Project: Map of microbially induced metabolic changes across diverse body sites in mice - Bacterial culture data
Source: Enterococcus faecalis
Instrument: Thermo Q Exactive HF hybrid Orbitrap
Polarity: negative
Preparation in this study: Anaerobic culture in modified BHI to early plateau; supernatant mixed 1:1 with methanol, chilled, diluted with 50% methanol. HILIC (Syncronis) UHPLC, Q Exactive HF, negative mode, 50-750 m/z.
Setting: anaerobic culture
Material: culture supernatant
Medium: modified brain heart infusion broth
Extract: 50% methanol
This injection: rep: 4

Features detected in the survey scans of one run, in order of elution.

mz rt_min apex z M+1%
352.161 6.49 1.4e4 - -
187.041 6.49 1.4e4 - -
266.931 6.50 6.3e4 - -
94.980 6.50 3.7e4 - -
112.976 6.50 2.2e4 - -
306.156 6.50 2.2e4 - -
624.034 6.50 1.2e4 - -
299.918 6.51 3.0e4 - -
486.866 6.51 2.8e4 - -
410.863 6.52 1.0e5 - -
620.843 6.52 1.0e5 - -
102.948 6.52 9.2e4 - -
636.817 6.52 3.0e4 - -
112.975 6.52 2.8e4 - -
500.842 6.52 2.6e4 - -
350.892 6.52 2.4e4 - -
704.804 6.52 1.9e4 - -
368.178 6.52 1.8e4 1 26
282.905 6.52 1.6e4 - -
198.944 6.52 1.5e4 - -
364.868 6.52 1.5e4 - -
162.967 6.52 1.4e4 - -
194.891 6.52 1.2e4 - -
478.850 6.53 4.8e4 - -
399.090 6.53 1.4e4 - -
234.831 6.53 1.1e4 - -
300.191 6.54 6.4e4 1 13
192.928 6.54 4.8e4 - -
112.995 6.54 2.5e4 - -
376.946 6.54 1.9e4 - -
466.077 6.55 6.1e4 1 21
159.869 6.55 5.5e4 - -
123.911 6.55 3.4e4 - -
568.829 6.55 2.8e4 - -
249.032 6.55 1.9e4 - -
444.933 6.55 1.7e4 - -
550.039 6.55 1.6e4 - -
317.052 6.55 1.2e4 - -
84.990 6.56 9.9e4 - -
179.055 6.56 3.9e4 - -
